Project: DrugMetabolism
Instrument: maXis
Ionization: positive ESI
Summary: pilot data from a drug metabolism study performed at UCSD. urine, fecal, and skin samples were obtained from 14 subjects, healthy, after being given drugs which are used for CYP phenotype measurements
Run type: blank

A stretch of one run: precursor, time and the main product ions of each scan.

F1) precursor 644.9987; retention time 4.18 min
mz,intensity
137.005,89
222.879,76
318.863,89
369.871,97
400.797,53
403.862,100
406.814,82
430.860,71
461.108,47
464.868,89
517.018,87
524.996,61
540.899,63
622.025,68

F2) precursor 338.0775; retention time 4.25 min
mz,intensity
80.950,53
194.999,34
221.203,40
238.890,29
254.827,34
275.116,29
276.128,33
311.236,26
338.073,100

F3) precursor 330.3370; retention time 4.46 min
mz,intensity
80.947,8
83.021,6
124.089,11
210.270,16
256.137,11
286.903,11
289.154,16
302.903,8
316.108,10
328.117,7
330.341,100

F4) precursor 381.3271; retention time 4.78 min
mz,intensity
80.948,6
120.984,11
169.028,7
198.088,5
198.864,5
212.935,8
219.918,7
278.848,7
321.242,7
323.329,10
347.290,4
353.156,5
381.331,100

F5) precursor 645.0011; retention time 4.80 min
mz,intensity
186.907,54
200.935,58
297.855,54
298.999,62
318.926,60
341.152,46
367.034,66
384.736,46
389.084,72
394.796,52
403.730,52
420.704,36
430.750,54
442.684,52
458.756,36
505.785,54
521.792,74
532.028,58
533.082,66
571.736,80
583.892,48
643.334,38
643.400,58
644.997,100

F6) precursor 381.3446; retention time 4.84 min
mz,intensity
80.945,44
150.060,73
249.085,67
281.085,40
281.175,71
341.092,54
343.221,83
359.346,100

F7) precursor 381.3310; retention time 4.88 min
mz,intensity
194.917,8
223.055,10
252.000,9
282.157,5
298.011,7
312.143,7
342.995,7
347.295,7
359.325,8
363.188,6
379.242,11
381.333,100

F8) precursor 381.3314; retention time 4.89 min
mz,intensity
127.036,7
149.135,7
214.269,9
251.122,7
325.207,7
333.271,7
363.077,5
363.309,9
365.298,6
379.170,9
381.330,100

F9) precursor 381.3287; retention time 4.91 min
mz,intensity
114.031,4
140.067,8
204.119,7
206.884,5
225.928,8
274.971,11
321.830,5
347.241,10
355.104,6
364.328,8
365.290,6
379.187,5
381.329,100

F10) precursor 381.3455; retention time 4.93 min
mz,intensity
195.138,52
219.079,79
251.132,90
321.153,73
349.849,100
361.302,67
363.331,52
365.305,79

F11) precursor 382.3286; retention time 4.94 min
mz,intensity
128.099,90
195.974,76
250.818,62
298.865,100
313.891,83
324.322,55
327.122,60
360.801,90
380.144,57

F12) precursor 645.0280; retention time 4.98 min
mz,intensity
201.114,82
262.917,41
269.915,45
364.846,35
366.716,55
368.712,47
372.740,61
373.300,43
386.986,84
443.891,63
505.092,61
512.717,100
520.854,39
525.034,59
530.809,69
549.028,31
586.704,37
590.879,65
601.041,41
601.842,84
632.604,41
642.454,67

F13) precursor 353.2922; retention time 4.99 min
mz,intensity
77.005,28
90.977,11
99.063,13
103.060,8
107.965,8
112.066,8
115.075,5
117.074,15
121.072,8
127.092,4
129.070,9
131.083,11
135.082,6
147.084,9
173.099,10
183.978,6
198.876,5
237.208,6
293.181,7
295.284,16
296.273,6
313.302,36
314.300,8
317.218,8
331.305,100
332.311,15
333.315,7
336.302,6
349.312,12

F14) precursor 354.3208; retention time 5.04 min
mz,intensity
75.027,14
77.007,20
85.046,11
90.974,25
95.020,12
99.062,19
113.083,27
121.069,10
128.098,9
129.075,11
131.088,8
135.088,10
205.166,8
285.256,8
295.156,10
295.277,8
299.117,6
311.234,8
313.294,50
314.295,10
315.311,9
331.305,100
332.308,33
334.297,10
354.318,51

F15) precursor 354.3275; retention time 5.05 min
mz,intensity
75.024,13
99.063,11
101.031,13
103.061,14
113.080,10
117.076,9
127.095,11
131.083,14
135.081,9
143.089,12
147.084,5
182.913,11
239.901,10
261.226,17
265.139,8
282.208,7
293.240,6
295.278,9
313.294,8
314.300,7
315.280,8
328.705,7
331.257,13
331.307,100
332.309,13
334.355,6
337.179,10
350.286,6

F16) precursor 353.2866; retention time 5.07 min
mz,intensity
75.026,6
77.003,11
80.939,4
93.040,3
95.011,4
100.065,4
101.041,6
107.054,3
113.080,4
127.093,6
128.097,5
132.096,6
139.095,4
147.084,9
149.101,8
150.103,6
161.100,5
167.180,4
201.110,4
232.219,7
251.203,5
295.207,4
296.288,3
308.264,4
313.300,8
314.287,8
324.130,5
331.304,100
332.312,4
333.313,3
349.307,11
351.193,4
351.255,6
351.314,6

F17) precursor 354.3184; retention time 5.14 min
mz,intensity
75.028,11
77.005,11
79.019,9
81.068,9
89.043,7
93.037,8
95.017,19
101.039,6
113.134,9
117.071,24
120.072,10
139.090,8
145.109,11
149.100,18
149.136,9
156.082,7
167.142,7
217.911,8
220.187,10
239.110,8
247.228,9
249.254,6
254.842,10
265.239,8
295.280,13
296.287,20
308.277,9
313.295,63
329.774,6
331.308,100
332.304,34
333.316,7
336.298,7
338.339,8
349.315,13
354.314,60

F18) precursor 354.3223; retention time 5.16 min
mz,intensity
77.002,9
80.949,12
81.071,12
97.098,11
99.064,11
101.042,23
111.064,7
113.028,9
114.082,7
117.063,13
121.016,9
129.078,8
132.088,11
161.063,8
163.150,9
250.005,9
292.197,8
295.224,9
295.291,14
303.297,9
313.104,11
313.297,69
314.296,14
315.303,9
315.916,6
321.321,7
322.315,10
329.301,9
330.811,7
331.307,100
331.665,7
332.301,28
338.339,10
339.296,6
349.328,21
354.322,60

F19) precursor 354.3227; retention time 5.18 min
mz,intensity
75.025,15
78.003,11
79.022,6
89.045,6
98.051,8
99.062,7
103.058,7
107.052,7
113.027,8
113.078,20
115.970,10
117.077,7
125.136,10
127.094,8
129.072,10
135.079,8
139.085,7
153.164,6
165.002,6
167.170,8
170.984,9
189.147,9
290.252,8
295.283,7
296.286,15
313.295,14
314.292,39
330.348,6
331.303,100
332.300,28
333.316,8
334.330,7
338.347,22
349.309,9
351.842,8
354.320,71

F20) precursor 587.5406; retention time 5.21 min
mz,intensity
123.941,6
137.100,6
138.886,7
164.931,5
198.863,12
254.940,5
275.921,5
285.835,3
369.973,5
385.171,6
388.764,6
421.827,5
515.288,6
518.766,6
525.277,7
542.996,5
547.142,4
584.875,5
587.547,100

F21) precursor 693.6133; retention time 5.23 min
mz,intensity
258.098,6
290.147,7
299.062,8
311.296,9
327.822,10
363.836,9
365.230,8
367.803,9
395.258,11
405.269,10
437.057,5
488.654,10
506.207,7
517.215,7
524.929,12
529.076,8
588.947,8
605.050,9
626.774,5
632.906,8
660.038,5
666.550,6
675.601,19
676.611,15
678.584,10
689.443,15
690.276,7
691.017,5
693.615,100

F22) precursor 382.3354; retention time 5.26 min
mz,intensity
100.037,60
129.076,66
129.122,100
134.964,25
170.091,38
220.100,40
338.207,35
361.302,35
363.317,43

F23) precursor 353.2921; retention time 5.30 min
mz,intensity
77.004,11
80.947,8
83.085,3
93.036,5
95.014,11
97.104,5
98.102,4
99.065,5
111.061,4
114.065,4
117.072,8
121.075,4
135.081,4
139.096,4
139.116,4
147.084,16
163.117,4
167.174,3
169.144,6
209.154,4
251.273,5
295.275,5
304.284,4
308.894,4
311.729,5
313.291,23
315.069,4
325.948,4
331.304,100
332.303,6
333.298,5
336.315,7
349.315,3
350.336,6
351.202,4
353.287,14

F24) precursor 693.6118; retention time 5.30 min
mz,intensity
277.890,10
353.266,7
366.139,6
381.452,5
404.972,7
439.311,6
467.049,9
537.304,6
583.764,6
639.320,7
657.240,5
675.603,28
676.613,22
691.361,8
693.610,100

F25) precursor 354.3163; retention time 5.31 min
mz,intensity
75.026,13
77.002,6
99.061,7
110.947,7
113.078,11
117.074,34
118.081,7
126.136,4
127.100,4
128.092,6
131.091,23
145.106,5
147.083,20
167.121,8
203.195,8
241.004,5
243.224,4
259.249,8
267.251,4
275.240,4
287.874,7
293.254,5
296.144,5
311.269,4
312.765,4
313.235,6
313.291,44
314.294,21
330.329,5
331.222,6
331.304,100
332.318,16
333.296,5
338.183,5
349.311,13
352.332,6

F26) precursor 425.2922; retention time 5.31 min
mz,intensity
112.085,5
137.139,8
192.103,5
196.926,9
229.957,6
252.128,7
280.803,5
332.138,9
337.312,5
357.146,5
423.264,7
425.297,100

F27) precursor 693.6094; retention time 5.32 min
mz,intensity
123.020,10
148.978,6
189.003,5
261.076,8
300.819,8
309.211,6
324.707,9
354.076,6
362.908,7
366.816,4
375.246,6
380.740,4
388.792,8
397.903,6
439.319,5
458.970,7
463.304,6
466.880,6
538.090,4
607.254,9
629.107,7
675.594,14
676.479,7
676.608,10
677.583,10
678.591,13
690.438,14
691.270,5
693.612,100

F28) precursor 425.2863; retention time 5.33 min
mz,intensity
80.948,24
108.938,6
123.048,12
173.054,7
261.980,10
301.145,4
308.211,8
315.127,6
320.823,7
328.701,6
329.829,8
349.069,5
350.788,9
387.773,7
394.080,6
423.402,8
425.286,100

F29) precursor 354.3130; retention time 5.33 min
mz,intensity
77.005,8
89.045,7
99.061,15
101.040,15
103.059,7
107.053,6
113.002,6
113.081,13
115.075,7
117.073,19
127.085,4
128.096,10
130.078,7
131.087,14
132.089,5
133.090,8
135.082,12
139.148,4
145.104,6
147.082,3
149.105,7
157.144,5
159.119,8
163.112,7
175.116,7
230.142,6
313.292,52
314.293,10
315.172,10
329.152,6
331.301,100
332.308,25
333.293,6
349.314,13
352.282,5
354.318,41

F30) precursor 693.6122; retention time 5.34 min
mz,intensity
208.873,6
209.080,8
242.850,5
304.977,7
322.888,7
349.321,7
378.857,6
381.348,7
406.282,6
421.224,5
492.190,5
496.092,4
520.147,4
576.189,5
616.874,3
634.848,5
647.294,5
675.612,21
676.607,15
677.229,6
677.588,4
693.610,100

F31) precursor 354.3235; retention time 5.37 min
mz,intensity
75.022,5
76.028,3
77.007,12
89.040,3
93.038,3
95.018,4
99.063,3
99.116,6
101.044,9
113.079,2
117.075,6
118.073,3
120.990,3
131.091,12
141.113,3
147.051,2
147.084,3
148.088,3
153.112,2
157.101,4
219.177,4
259.203,3
280.146,3
293.271,3
295.288,4
299.074,3
301.295,3
313.296,29
315.303,4
331.306,100
332.305,16
333.303,5
349.334,3
350.049,3
352.379,3
354.322,26

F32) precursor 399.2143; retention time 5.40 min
mz,intensity
80.947,8
114.055,4
160.909,4
228.027,6
284.990,5
292.128,11
302.800,8
370.150,4
379.330,8
382.378,8
387.001,6
397.188,7
397.329,12
397.379,7
397.454,5
399.213,100

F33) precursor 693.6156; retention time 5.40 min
mz,intensity
272.845,7
278.827,7
295.118,7
300.803,8
302.807,6
360.783,6
381.011,5
382.820,6
395.290,8
405.957,4
437.206,8
479.263,4
495.314,7
509.025,12
567.590,7
607.619,7
625.642,5
659.560,5
675.301,5
675.403,4
675.595,8
675.633,7
675.715,5
676.636,6
676.927,4
677.588,7
677.960,5
691.316,5
693.613,100

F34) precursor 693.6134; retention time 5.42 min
mz,intensity
181.122,5
248.768,5
287.835,4
300.826,4
339.241,6
344.234,3
358.763,4
379.259,3
413.257,6
427.310,3
439.314,6
447.239,4
459.217,5
462.707,5
466.338,4
512.864,5
519.266,7
524.177,4
556.226,4
581.975,4
621.935,5
641.286,5
643.964,3
675.608,29
676.445,6
676.627,4
677.597,30
678.560,5
680.936,5
690.729,5
691.499,11
693.617,100

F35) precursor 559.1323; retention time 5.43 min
mz,intensity
115.074,3
182.848,4
209.031,3
244.846,3
251.189,2
281.066,3
283.049,2
283.127,5
287.002,4
305.022,3
305.773,2
318.972,3
322.789,3
322.860,2
357.061,3
359.076,2
371.121,5
373.114,2
374.213,2
385.144,2
387.799,4
388.769,3
395.305,4
431.104,4
443.032,2
445.148,2
477.960,2
498.388,3
553.787,2
556.519,2
557.539,2
559.133,100

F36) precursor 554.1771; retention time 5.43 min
mz,intensity
166.980,8
190.997,10
206.036,8
207.034,15
219.020,14
223.067,45
225.045,33
226.059,9
267.000,11
268.982,10
281.008,8
281.054,13
282.060,10
285.008,8
297.087,22
299.063,13
300.061,10
301.065,10
317.252,14
323.010,8
337.102,14
339.085,13
355.071,100
356.075,17
358.058,16
365.125,9
369.172,8
371.101,80
372.106,35
373.104,23
374.098,20
429.113,14
550.637,21
551.529,10
551.626,43
552.636,16

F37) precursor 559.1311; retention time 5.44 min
mz,intensity
82.947,1
170.177,1
184.889,1
199.984,1
209.040,1
223.025,1
223.067,2
225.063,2
225.285,1
264.907,1
268.994,1
281.056,1
301.062,2
301.221,1
302.029,1
355.070,1
356.062,2
357.026,1
361.030,1
361.923,1
371.092,2
372.109,1
373.102,5
374.099,2
377.082,1
390.100,1
399.068,1
402.730,1
488.181,1
519.272,1
536.554,1
542.445,1
543.377,1
556.445,1
557.220,1
559.133,100

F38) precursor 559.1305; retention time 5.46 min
mz,intensity
138.906,5
180.880,8
198.865,11
226.037,7
227.057,7
249.919,9
269.000,9
285.022,8
288.007,5
288.117,12
302.217,6
311.028,5
357.068,20
360.066,9
372.098,5
373.097,4
381.228,6
426.747,5
477.325,4
489.077,7
489.141,8
515.064,4
519.258,9
527.123,5
556.785,8
557.308,7
559.131,100

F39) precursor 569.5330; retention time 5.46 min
mz,intensity
80.948,8
90.977,12
151.073,15
160.909,9
210.113,7
222.106,7
245.875,8
272.869,11
275.049,11
282.277,17
283.287,12
284.301,9
299.305,12
300.318,14
301.315,7
310.312,7
311.314,25
313.334,8
326.759,7
387.256,10
432.165,5
437.119,10
478.121,5
490.002,7
533.744,7
535.628,6
552.442,7
552.496,9
553.522,6
566.382,9
566.574,35
566.622,9
567.236,9
567.491,8
567.584,17
569.532,100

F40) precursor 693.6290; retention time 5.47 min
mz,intensity
80.947,33
187.036,52
200.855,20
201.019,62
223.879,25
250.878,29
284.274,32
287.046,37
304.814,24
311.289,37
399.941,17
439.310,24
477.075,22
482.188,23
488.708,17
498.396,28
519.270,36
526.461,20
527.707,27
528.242,25
535.396,21
585.615,20
586.055,25
614.964,38
621.102,21
623.744,33
675.596,62
676.612,100
677.553,27
678.613,17
679.696,29
691.411,27
